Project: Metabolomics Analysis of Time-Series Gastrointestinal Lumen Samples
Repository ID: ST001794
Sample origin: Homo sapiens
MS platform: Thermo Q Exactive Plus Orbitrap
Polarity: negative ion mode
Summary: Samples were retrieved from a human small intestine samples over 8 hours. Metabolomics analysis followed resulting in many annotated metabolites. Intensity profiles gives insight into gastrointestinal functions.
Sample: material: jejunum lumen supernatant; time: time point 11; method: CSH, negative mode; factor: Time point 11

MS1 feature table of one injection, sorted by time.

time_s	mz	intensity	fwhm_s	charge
292	297.1517	1.3e5	5	-
292	274.1801	1.3e5	6	-
292	115.9190	1.2e5	6	-
292	409.2430	1.2e5	5	-
292	876.5841	1.2e5	2	-
292	126.3433	1.0e5	6	-
293	269.0874	2.4e5	5	-
293	256.0819	2.4e5	4	-
293	429.3720	1.7e5	4	-
293	300.9111	1.6e5	5	-
293	404.8955	1.5e5	4	-
293	336.9086	1.5e5	3	-
293	286.1105	1.4e5	5	-
293	434.8597	1.3e5	3	-
293	254.9599	2.7e5	21	-
293	155.9454	2.4e5	4	-
293	212.0482	2.1e5	5	-
293	418.9114	1.7e5	5	-
293	760.5558	1.4e5	2	-
293	370.8671	1.2e5	3	-
294	445.2199	5.1e5	4	-
294	166.0314	3.4e5	7	-
294	230.0478	3.3e5	6	-
294	325.1831	2.8e5	8	-
294	314.9266	2.8e5	15	-
294	226.0895	2.1e5	6	-
294	358.9448	1.8e5	7	-
294	218.9621	1.8e5	3	-
294	297.9963	1.7e5	3	-
294	414.8857	1.6e5	6	-
294	455.2487	1.6e5	2	-
294	209.0033	1.6e5	9	-
294	393.2944	1.6e5	8	-
294	374.8930	1.4e5	4	-
294	486.8982	1.3e5	4	-
294	619.4589	1.3e5	5	-
294	146.0232	1.3e5	2	-
294	352.2120	1.2e5	5	-
294	284.9894	1.2e5	10	-
294	126.9996	1.0e6	7	-
294	433.3338	6.8e5	6	-
294	244.0635	5.2e5	7	-
294	316.1030	3.5e5	6	-
294	394.2612	2.9e5	4	-
294	471.3824	1.9e5	4	-
294	426.9319	1.6e5	3	-
294	382.9140	1.6e5	3	-
294	373.3127	1.3e5	3	-
294	240.9444	1.3e5	7	-
294	496.8881	1.3e5	5	-
294	269.2477	1.2e5	4	-
294	302.0876	1.2e5	3	-
294	464.9167	1.1e5	3	-
295	614.4904	3.1e5	3	1
295	359.1522	2.2e5	6	-
295	227.2006	1.7e5	2	-
295	500.9140	1.2e5	4	-
295	299.0050	1.5e5	6	-
295	287.9933	1.4e5	6	-
295	148.1116	1.4e5	6	-
296	305.0221	2.4e5	9	-
296	253.2166	1.1e5	2	-
296	449.3110	8.4e5	6	1
296	638.5350	3.0e5	3	-
296	571.4708	2.5e5	1	-
296	212.0224	2.4e5	1	-
296	813.5713	1.7e5	2	1
296	501.4146	1.5e5	2	-
296	446.3554	1.3e5	2	-
296	616.4876	1.3e5	2	-
296	405.3025	1.1e5	6	-
296	475.3776	1.6e5	3	-
296	573.4868	1.5e5	1	-
296	533.4040	1.4e5	5	-
296	212.9261	2.7e5	3	-
296	211.2260	2.5e5	2	-
296	335.0761	1.0e5	2	-
297	639.4283	1.4e5	3	1
297	789.5265	9.7e4	4	-
297	126.9996	9.4e5	8	-
297	212.0134	7.6e5	2	-
297	586.4591	1.7e5	4	-
297	116.9269	1.3e5	5	-
298	143.0234	1.0e5	3	-
298	135.0343	2.3e5	3	-
298	213.0218	1.4e5	5	-
298	915.5967	1.1e5	3	1
298	439.2820	1.7e5	9	-
298	268.9002	1.1e5	6	-
298	276.9905	9.5e4	8	-
299	287.9104	1.0e5	5	-
300	387.0249	1.2e5	4	-
300	116.9708	1.8e5	9	-
300	344.9291	1.4e5	4	-
300	137.0259	1.6e5	5	-
300	330.9988	9.8e4	4	-
301	286.9108	4.5e5	8	-
301	544.4485	2.7e5	4	-
301	568.4926	1.1e5	3	-
301	115.9191	9.5e4	3	-
301	226.0536	9.3e4	5	-
301	373.0091	2.0e5	6	-
301	863.5631	1.2e5	3	-
301	366.9922	1.1e5	5	-
302	212.0515	3.0e5	12	-
302	233.9230	1.9e5	7	-
302	545.4512	1.1e5	1	-
303	297.9964	1.6e5	7	-
303	596.4798	2.6e5	3	1
303	864.5837	1.6e5	2	1
303	209.9332	1.0e5	2	-
303	242.9843	9.6e4	6	-
304	481.3287	9.7e5	4	1
304	311.1674	3.4e5	4	-
304	445.2199	3.0e5	6	-
304	288.9077	3.0e5	7	-
304	220.0189	2.0e5	4	-
304	734.5322	1.9e5	3	1
304	508.3473	1.9e5	4	-
304	447.2168	1.5e5	4	-
304	509.3500	1.1e5	2	-
304	139.0054	8.7e5	4	-
304	262.0200	2.2e5	6	-
304	394.2612	2.0e5	4	-
304	370.2426	1.8e5	3	-
304	620.5241	1.3e5	3	-
304	446.3546	1.1e5	10	-
304	832.5384	5.2e5	5	1
304	450.3131	2.2e5	7	-
304	230.0477	2.0e5	9	-
304	923.4970	1.9e5	2	1
304	137.0259	1.7e5	3	-
304	914.5410	1.4e5	4	-
304	215.0809	1.1e5	11	-
304	818.5235	1.1e5	3	-
305	287.9931	2.0e5	6	-
305	784.5839	1.8e5	3	-
306	492.3602	8.5e5	8	-
306	187.3828	7.1e5	4	-
306	449.3107	6.4e5	8	-
306	187.3881	3.6e5	4	-
306	419.3181	3.5e5	9	-
306	344.1342	3.5e5	7	-
306	187.6337	3.0e5	4	-
306	817.5184	2.5e5	4	-
306	187.6388	1.9e5	3	-
306	749.9197	1.8e5	4	-
306	577.4122	1.4e5	7	-
306	507.3735	4.9e5	8	-
306	1500.0684	2.4e5	3	1
306	1467.1072	2.4e5	3	-
306	749.1683	1.6e5	2	-
307	135.0342	3.0e5	18	-
307	269.0873	1.4e5	5	-
307	358.1498	7.2e5	8	1
307	143.1061	3.7e5	36	-
307	298.1288	3.2e5	7	-
307	316.1027	3.1e5	5	-
307	493.3587	2.1e5	7	-
307	256.0818	1.7e5	3	-
307	523.3081	1.3e5	2	-
307	212.1270	9.5e5	3	-
307	761.5794	7.6e5	4	1
307	857.5975	4.2e5	4	1
307	393.3721	3.3e5	4	-
307	211.2261	2.4e5	7	-
307	701.5576	2.2e5	2	-
307	594.5082	2.0e5	2	-
308	293.1747	9.4e5	7	1
308	423.4193	7.3e5	5	1
308	463.3445	4.9e5	3	1
308	378.2745	4.6e5	9	-
308	716.5657	2.0e5	3	1
308	843.5821	1.8e5	4	-
308	227.2004	1.5e5	8	-
308	571.4706	1.4e5	4	-
308	302.0873	1.4e5	4	-
308	184.0420	5.9e5	8	-
308	449.3591	2.8e5	3	-
308	226.0894	1.6e5	3	-
308	393.2940	1.6e5	13	-
309	331.2660	4.7e5	14	-
309	173.9560	2.8e5	18	-
309	754.5436	2.1e5	3	-
309	369.2392	8.9e5	13	1
309	368.2457	4.8e5	13	-
309	445.3522	3.2e5	11	-
309	262.0200	2.3e5	24	-
309	469.2640	2.2e5	17	-
309	156.9419	1.8e5	8	-
309	155.9453	1.7e5	11	-
309	508.3737	1.6e5	3	-
309	409.2431	1.5e5	4	-
309	409.4034	1.3e5	7	-
310	215.0032	3.6e5	14	-
310	232.9780	2.0e5	16	-
310	394.2612	1.9e5	7	-
310	434.3366	1.5e5	7	-
310	220.0188	1.8e5	6	-
310	465.3243	1.1e5	3	-
